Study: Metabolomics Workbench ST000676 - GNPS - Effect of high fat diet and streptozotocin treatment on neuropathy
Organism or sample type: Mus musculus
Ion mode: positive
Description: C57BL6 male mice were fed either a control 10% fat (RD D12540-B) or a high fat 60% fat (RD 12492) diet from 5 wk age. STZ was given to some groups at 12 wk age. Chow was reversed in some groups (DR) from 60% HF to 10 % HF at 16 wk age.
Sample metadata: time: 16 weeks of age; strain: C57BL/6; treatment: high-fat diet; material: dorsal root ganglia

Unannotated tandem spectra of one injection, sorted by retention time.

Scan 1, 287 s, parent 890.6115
#m/z (Th) | I(rel) [%]
890.613 | 100
854.511 | 4
506.235 | 9
505.220 | 5
270.316 | 68

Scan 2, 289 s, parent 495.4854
#m/z (Th) | I(rel) [%]
477.492 | 6
477.435 | 5
413.267 | 100
301.134 | 5
59.063 | 14

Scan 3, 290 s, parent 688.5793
#m/z (Th) | I(rel) [%]
688.588 | 41
671.475 | 4
503.335 | 6
392.294 | 4
391.281 | 23
298.347 | 44
298.310 | 100
270.318 | 14
149.020 | 10

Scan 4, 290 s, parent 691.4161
#m/z (Th) | I(rel) [%]
691.416 | 44
413.268 | 100
301.328 | 7
301.142 | 30
300.324 | 10
184.073 | 50

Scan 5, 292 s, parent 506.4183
#m/z (Th) | I(rel) [%]
506.416 | 100
489.346 | 6
489.326 | 17
489.286 | 6
488.457 | 8
471.236 | 11
433.258 | 14
116.103 | 7
88.115 | 63
59.060 | 4

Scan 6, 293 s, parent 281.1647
#m/z (Th) | I(rel) [%]
281.165 | 23
207.091 | 19
206.089 | 9
205.085 | 4
151.028 | 100
150.027 | 72
149.023 | 52

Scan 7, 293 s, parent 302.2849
#m/z (Th) | I(rel) [%]
302.286 | 100
285.225 | 2
284.317 | 3
284.290 | 2
272.236 | 3
267.233 | 2
267.212 | 2
160.110 | 3
146.096 | 2
132.081 | 2

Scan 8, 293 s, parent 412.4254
#m/z (Th) | I(rel) [%]
395.390 | 40
394.412 | 7
354.373 | 100
338.393 | 8
338.373 | 30
324.321 | 22
284.301 | 12
284.289 | 15
264.266 | 8
59.062 | 43

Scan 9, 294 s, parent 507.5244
#m/z (Th) | I(rel) [%]
507.522 | 100
490.351 | 6
490.331 | 4
434.288 | 2
378.225 | 3
270.317 | 2
140.146 | 6
117.104 | 2
89.116 | 3
88.114 | 10

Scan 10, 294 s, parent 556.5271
#m/z (Th) | I(rel) [%]
556.533 | 100
521.465 | 3
371.219 | 5
300.330 | 7
283.265 | 39

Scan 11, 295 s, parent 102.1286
#m/z (Th) | I(rel) [%]
102.128 | 100
60.083 | 24
60.047 | 70

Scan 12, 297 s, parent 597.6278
#m/z (Th) | I(rel) [%]
597.624 | 35
300.325 | 46
298.310 | 100

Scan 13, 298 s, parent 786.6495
#m/z (Th) | I(rel) [%]
786.649 | 100
487.333 | 50
431.270 | 20
375.208 | 13
300.325 | 37

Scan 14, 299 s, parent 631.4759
#m/z (Th) | I(rel) [%]
631.474 | 100
572.379 | 11
555.407 | 4
468.426 | 6
443.355 | 6
426.399 | 7
301.330 | 17
300.331 | 11
284.331 | 3
59.066 | 10

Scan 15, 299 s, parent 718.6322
#m/z (Th) | I(rel) [%]
718.630 | 55
300.326 | 100
185.078 | 5
184.072 | 25

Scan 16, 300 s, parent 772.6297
#m/z (Th) | I(rel) [%]
772.633 | 85
473.317 | 15
417.258 | 9
382.441 | 100
361.198 | 4
300.325 | 31

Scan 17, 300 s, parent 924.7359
#m/z (Th) | I(rel) [%]
907.531 | 4
866.480 | 7
837.448 | 5
647.499 | 41
625.403 | 45
438.460 | 7
301.344 | 5
300.326 | 100

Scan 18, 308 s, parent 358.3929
#m/z (Th) | I(rel) [%]
358.391 | 100
341.362 | 5
341.096 | 14
340.384 | 44
340.345 | 3
272.305 | 2
272.291 | 4
256.965 | 3
256.301 | 5
254.284 | 4

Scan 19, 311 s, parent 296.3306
#m/z (Th) | I(rel) [%]
296.331 | 30
279.158 | 19
205.085 | 18
149.023 | 100

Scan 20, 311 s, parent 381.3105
#m/z (Th) | I(rel) [%]
381.313 | 100
363.354 | 4
340.367 | 7
323.348 | 2
260.957 | 2
171.119 | 2
103.132 | 13
103.088 | 2
102.128 | 34

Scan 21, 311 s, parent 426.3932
#m/z (Th) | I(rel) [%]
426.398 | 100
409.393 | 4
408.380 | 9
391.389 | 4
368.387 | 47
338.376 | 7
338.339 | 4
284.292 | 7
282.323 | 6
59.063 | 23

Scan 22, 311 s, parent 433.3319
#m/z (Th) | I(rel) [%]
433.327 | 100
416.225 | 19
289.191 | 4
275.159 | 6
149.025 | 34
141.162 | 12
127.152 | 3
85.104 | 11
71.089 | 14
57.073 | 3

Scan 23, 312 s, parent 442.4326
#m/z (Th) | I(rel) [%]
442.426 | 100
425.404 | 37
407.404 | 21
386.364 | 20
384.384 | 75
369.406 | 32
369.377 | 54
316.150 | 18
285.298 | 32
59.063 | 17

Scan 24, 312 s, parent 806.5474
#m/z (Th) | I(rel) [%]
806.551 | 100
726.589 | 8
726.566 | 6
724.532 | 14
708.571 | 46
665.535 | 5
621.479 | 5
546.536 | 9
546.512 | 10
262.254 | 10

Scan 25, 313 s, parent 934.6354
#m/z (Th) | I(rel) [%]
934.639 | 100
805.488 | 5
749.426 | 18
731.411 | 7
693.363 | 11
675.350 | 5
637.296 | 8
581.236 | 6
527.300 | 9
471.239 | 5

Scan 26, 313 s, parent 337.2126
#m/z (Th) | I(rel) [%]
337.212 | 64
319.345 | 5
279.088 | 9
267.271 | 5
59.063 | 100

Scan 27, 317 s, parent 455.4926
#m/z (Th) | I(rel) [%]
455.495 | 44
438.377 | 4
414.273 | 19
413.266 | 4
368.387 | 100
284.290 | 6
118.083 | 5
88.113 | 30

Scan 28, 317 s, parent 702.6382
#m/z (Th) | I(rel) [%]
684.552 | 4
312.362 | 95
185.076 | 18
184.073 | 100

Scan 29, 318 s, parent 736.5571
#m/z (Th) | I(rel) [%]
736.554 | 67
678.505 | 100
595.453 | 10
551.491 | 4
425.384 | 9
424.376 | 7
369.392 | 5
312.361 | 11
184.071 | 22

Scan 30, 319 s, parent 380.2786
#m/z (Th) | I(rel) [%]
380.281 | 42
298.310 | 27
294.323 | 7
284.294 | 6
279.112 | 5
251.054 | 7
149.019 | 7
102.129 | 100
97.105 | 7

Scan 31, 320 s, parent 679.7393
#m/z (Th) | I(rel) [%]
340.358 | 100
184.073 | 5

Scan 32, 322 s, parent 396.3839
#m/z (Th) | I(rel) [%]
396.380 | 100
378.405 | 6
378.376 | 24
354.300 | 9
336.365 | 5
336.335 | 6
312.363 | 11
310.299 | 4
284.319 | 5
112.077 | 6

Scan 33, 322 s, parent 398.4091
#m/z (Th) | I(rel) [%]
398.412 | 100
380.428 | 22
380.384 | 10
380.350 | 21
356.351 | 37
340.359 | 44
338.377 | 9
338.343 | 6
282.316 | 32
59.063 | 24

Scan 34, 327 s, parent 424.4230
#m/z (Th) | I(rel) [%]
424.428 | 100
407.386 | 17
407.334 | 26
406.398 | 16
382.386 | 5
382.355 | 5
366.372 | 5
282.322 | 17
239.147 | 8
59.062 | 9

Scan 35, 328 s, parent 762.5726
#m/z (Th) | I(rel) [%]
762.576 | 70
704.526 | 100
621.479 | 6
577.508 | 49
576.518 | 4
576.497 | 6
312.362 | 6
184.072 | 21

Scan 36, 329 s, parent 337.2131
#m/z (Th) | I(rel) [%]
337.210 | 60
279.088 | 5
254.148 | 7
59.063 | 100

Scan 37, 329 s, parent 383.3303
#m/z (Th) | I(rel) [%]
383.331 | 100
366.379 | 5
301.141 | 34
271.204 | 2
257.268 | 2
159.113 | 1
157.108 | 2

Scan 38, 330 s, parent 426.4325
#m/z (Th) | I(rel) [%]
409.404 | 60
408.419 | 87
408.399 | 29
368.397 | 29
368.375 | 27
368.350 | 88
366.375 | 27
282.328 | 25
282.312 | 25
59.063 | 100

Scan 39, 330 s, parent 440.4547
#m/z (Th) | I(rel) [%]
440.452 | 100
423.425 | 5
423.375 | 4
422.433 | 30
405.381 | 2
382.400 | 28
354.375 | 7
354.349 | 2
340.361 | 3
59.063 | 8

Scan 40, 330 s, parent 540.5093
#m/z (Th) | I(rel) [%]
540.513 | 100
523.419 | 43
523.338 | 17
482.454 | 13
482.436 | 11
355.379 | 6
326.378 | 11
209.115 | 9
88.115 | 8
59.064 | 15

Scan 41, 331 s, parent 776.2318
#m/z (Th) | I(rel) [%]
776.232 | 100
741.195 | 23
593.447 | 12
503.115 | 7
445.112 | 13
429.093 | 9
371.094 | 25
355.068 | 24
341.021 | 9
281.048 | 17

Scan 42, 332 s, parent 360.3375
#m/z (Th) | I(rel) [%]
343.173 | 8
343.154 | 11
301.144 | 10
284.323 | 100
283.314 | 24
282.312 | 42
163.075 | 38
121.088 | 17
105.036 | 13
58.069 | 21

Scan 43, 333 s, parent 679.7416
#m/z (Th) | I(rel) [%]
679.739 | 37
354.374 | 100
326.377 | 24

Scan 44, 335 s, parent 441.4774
#m/z (Th) | I(rel) [%]
441.476 | 95
354.374 | 23
340.354 | 5
88.113 | 100

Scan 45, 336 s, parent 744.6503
#m/z (Th) | I(rel) [%]
744.653 | 23
354.373 | 100

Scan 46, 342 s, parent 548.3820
#m/z (Th) | I(rel) [%]
548.386 | 9
531.406 | 32
490.430 | 41
475.295 | 100
472.418 | 58
419.228 | 27
363.172 | 42
324.326 | 8
307.106 | 19
282.314 | 21

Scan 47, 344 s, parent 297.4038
#m/z (Th) | I(rel) [%]
280.162 | 39
206.091 | 26
205.083 | 9
150.026 | 99
149.023 | 100

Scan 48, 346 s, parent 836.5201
#m/z (Th) | I(rel) [%]
695.500 | 21
651.534 | 100

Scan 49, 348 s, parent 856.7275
#m/z (Th) | I(rel) [%]
856.728 | 83
839.551 | 6
776.582 | 5
579.512 | 10
562.523 | 5
298.347 | 100
185.073 | 5
184.073 | 34

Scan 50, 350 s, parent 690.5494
#m/z (Th) | I(rel) [%]
690.541 | 100
673.483 | 2
575.502 | 19
549.479 | 2
300.352 | 4
299.351 | 8
298.348 | 7
184.073 | 19

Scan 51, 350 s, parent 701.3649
#m/z (Th) | I(rel) [%]
575.503 | 100
184.073 | 23

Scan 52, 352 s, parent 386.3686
#m/z (Th) | I(rel) [%]
369.367 | 4
368.353 | 100
330.333 | 5
329.322 | 5
328.355 | 6
298.314 | 5
282.317 | 34
144.104 | 4
109.066 | 5

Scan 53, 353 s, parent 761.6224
#m/z (Th) | I(rel) [%]
703.573 | 100
620.532 | 11
577.524 | 4
576.506 | 10
184.074 | 25

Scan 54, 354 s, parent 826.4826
#m/z (Th) | I(rel) [%]
808.668 | 16
808.589 | 8
768.553 | 100
739.459 | 79
641.534 | 8
627.532 | 5
544.238 | 4
457.205 | 36
328.355 | 5
184.074 | 24

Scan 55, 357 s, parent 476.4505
#m/z (Th) | I(rel) [%]
476.445 | 100
458.438 | 4
430.405 | 24
406.405 | 73

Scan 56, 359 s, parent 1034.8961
#m/z (Th) | I(rel) [%]
707.542 | 100
706.536 | 68
603.547 | 6

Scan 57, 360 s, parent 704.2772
#m/z (Th) | I(rel) [%]
185.076 | 15
184.073 | 100

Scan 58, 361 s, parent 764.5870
#m/z (Th) | I(rel) [%]
706.537 | 21
623.501 | 100
337.274 | 12

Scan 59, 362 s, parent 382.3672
#m/z (Th) | I(rel) [%]
382.372 | 100
340.362 | 11
338.374 | 1
326.357 | 2
326.341 | 4
322.344 | 5
308.348 | 4
296.329 | 8
282.318 | 13
58.070 | 1

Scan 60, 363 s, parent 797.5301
#m/z (Th) | I(rel) [%]
797.520 | 100
788.585 | 30
606.561 | 7
436.264 | 11
362.281 | 5
185.074 | 18
184.076 | 20

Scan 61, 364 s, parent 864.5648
#m/z (Th) | I(rel) [%]
806.569 | 100
184.074 | 10

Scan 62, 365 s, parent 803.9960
#m/z (Th) | I(rel) [%]
605.577 | 42
605.566 | 25
604.528 | 56
414.271 | 23
413.267 | 100
342.311 | 13
185.081 | 9
184.084 | 17
184.070 | 70

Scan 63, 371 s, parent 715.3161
#m/z (Th) | I(rel) [%]
698.500 | 10
600.493 | 17
574.491 | 100
573.481 | 9
573.456 | 5
184.072 | 6

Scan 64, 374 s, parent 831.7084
#m/z (Th) | I(rel) [%]
829.904 | 13
772.494 | 6
772.474 | 5
758.577 | 7
734.617 | 9
648.509 | 8
648.485 | 8
555.524 | 4
184.073 | 100
124.998 | 5

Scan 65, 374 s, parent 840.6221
#m/z (Th) | I(rel) [%]
782.569 | 100
760.629 | 4
699.534 | 87
655.562 | 19
184.073 | 11

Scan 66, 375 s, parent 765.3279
#m/z (Th) | I(rel) [%]
624.507 | 100
623.505 | 18

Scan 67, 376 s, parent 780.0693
#m/z (Th) | I(rel) [%]
760.578 | 93
759.597 | 36
759.565 | 96
758.569 | 85
721.554 | 27
721.486 | 100
721.453 | 29
597.484 | 81
575.503 | 27
184.072 | 83

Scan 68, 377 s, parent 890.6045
#m/z (Th) | I(rel) [%]
890.613 | 50
873.596 | 31
832.580 | 100
759.568 | 11
705.577 | 46
630.559 | 5
630.544 | 5
613.556 | 82
184.072 | 12

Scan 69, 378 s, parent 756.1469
#m/z (Th) | I(rel) [%]
753.609 | 5
627.531 | 19
186.090 | 4
184.072 | 100

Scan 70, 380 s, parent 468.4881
#m/z (Th) | I(rel) [%]
468.487 | 100
451.441 | 15
412.384 | 3
410.453 | 10
410.434 | 26
378.380 | 2
59.064 | 16

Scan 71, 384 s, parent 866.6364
#m/z (Th) | I(rel) [%]
808.583 | 46
725.550 | 8
681.582 | 100
184.073 | 4

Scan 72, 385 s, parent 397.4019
#m/z (Th) | I(rel) [%]
355.379 | 68
337.363 | 15
327.347 | 6
311.348 | 100
310.345 | 27

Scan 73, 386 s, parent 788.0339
#m/z (Th) | I(rel) [%]
647.513 | 5
603.533 | 100
186.079 | 23
185.076 | 30
184.073 | 82
124.998 | 4

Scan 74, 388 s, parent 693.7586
#m/z (Th) | I(rel) [%]
578.521 | 76
354.375 | 5
340.396 | 100
185.074 | 17
184.074 | 78

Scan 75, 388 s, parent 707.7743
#m/z (Th) | I(rel) [%]
340.393 | 100
185.078 | 7
184.072 | 34

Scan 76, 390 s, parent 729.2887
#m/z (Th) | I(rel) [%]
711.610 | 12
603.508 | 15
567.555 | 100
566.550 | 43
549.549 | 41
549.507 | 8
548.541 | 28
390.283 | 9
339.296 | 18
184.075 | 29

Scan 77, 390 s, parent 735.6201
#m/z (Th) | I(rel) [%]
733.226 | 6
185.076 | 34
184.073 | 100
125.000 | 5

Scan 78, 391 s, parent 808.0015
#m/z (Th) | I(rel) [%]
734.564 | 5
624.498 | 4
185.074 | 4
184.073 | 100

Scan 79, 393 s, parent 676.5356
#m/z (Th) | I(rel) [%]
535.504 | 100
392.285 | 27
391.278 | 41
390.279 | 24
313.263 | 24
312.262 | 30
311.255 | 23
287.249 | 41
286.245 | 65
285.241 | 53

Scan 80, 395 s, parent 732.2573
#m/z (Th) | I(rel) [%]
185.077 | 10
184.073 | 100

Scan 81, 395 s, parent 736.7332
#m/z (Th) | I(rel) [%]
734.223 | 6
186.078 | 24
185.076 | 49
184.073 | 100
125.000 | 5

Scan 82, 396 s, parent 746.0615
#m/z (Th) | I(rel) [%]
728.597 | 16
727.590 | 100
565.537 | 33
564.535 | 8
549.488 | 14
547.525 | 30
313.273 | 10
265.271 | 13
264.268 | 17
184.073 | 45

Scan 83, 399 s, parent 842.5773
#m/z (Th) | I(rel) [%]
842.571 | 100
701.549 | 50
657.583 | 47

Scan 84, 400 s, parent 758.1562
#m/z (Th) | I(rel) [%]
185.075 | 4
184.073 | 100

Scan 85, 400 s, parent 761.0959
#m/z (Th) | I(rel) [%]
758.157 | 5
185.075 | 6
184.073 | 100
125.000 | 10
86.098 | 5

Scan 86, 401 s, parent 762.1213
#m/z (Th) | I(rel) [%]
185.076 | 28
184.073 | 100
125.000 | 7

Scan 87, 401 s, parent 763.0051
#m/z (Th) | I(rel) [%]
186.078 | 14
185.076 | 34
184.073 | 100
125.000 | 5

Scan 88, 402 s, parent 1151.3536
#m/z (Th) | I(rel) [%]
1151.355 | 23
782.566 | 100
760.587 | 79
723.503 | 5
184.076 | 7

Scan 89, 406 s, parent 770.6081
#m/z (Th) | I(rel) [%]
770.598 | 100
752.604 | 42
629.541 | 44
628.536 | 6
627.537 | 3
590.550 | 16
572.540 | 13
560.536 | 2
262.252 | 7
184.073 | 13

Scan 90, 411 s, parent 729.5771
#m/z (Th) | I(rel) [%]
711.595 | 100
588.538 | 39
549.542 | 39
531.533 | 10
390.267 | 10
341.296 | 17
340.290 | 21
339.286 | 12
265.272 | 14
264.268 | 18

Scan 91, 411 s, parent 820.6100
#m/z (Th) | I(rel) [%]
820.614 | 100
762.593 | 13
761.596 | 2
679.558 | 21
678.557 | 2
677.551 | 2
651.533 | 7
635.587 | 1
184.073 | 11

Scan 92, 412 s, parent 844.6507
#m/z (Th) | I(rel) [%]
786.600 | 100
703.564 | 27
184.073 | 11

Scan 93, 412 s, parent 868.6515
#m/z (Th) | I(rel) [%]
810.598 | 100
727.567 | 7
683.594 | 36
184.073 | 9

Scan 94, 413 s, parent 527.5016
#m/z (Th) | I(rel) [%]
509.491 | 100
313.276 | 16
313.266 | 14
285.244 | 44
269.251 | 4

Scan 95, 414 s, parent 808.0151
#m/z (Th) | I(rel) [%]
790.639 | 10
749.590 | 69
749.555 | 53
749.507 | 32
652.534 | 16
651.536 | 86
627.607 | 12
625.514 | 37
185.075 | 18
184.076 | 100

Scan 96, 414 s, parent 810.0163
#m/z (Th) | I(rel) [%]
184.075 | 100

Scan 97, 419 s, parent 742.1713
#m/z (Th) | I(rel) [%]
724.647 | 15
724.607 | 94
724.563 | 21
683.495 | 100
627.537 | 46
601.527 | 85
562.569 | 40
562.539 | 33
278.287 | 17
264.271 | 30

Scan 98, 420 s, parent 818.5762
#m/z (Th) | I(rel) [%]
760.585 | 26
677.547 | 37
633.581 | 100
184.073 | 14

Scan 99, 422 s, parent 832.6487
#m/z (Th) | I(rel) [%]
832.647 | 56
774.600 | 100
184.073 | 17

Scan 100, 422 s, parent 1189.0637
#m/z (Th) | I(rel) [%]
1189.059 | 9
1183.716 | 100
1183.379 | 81
1178.044 | 7
1177.712 | 9
1173.774 | 7
1120.692 | 31
1120.360 | 24
1087.330 | 7
993.648 | 8
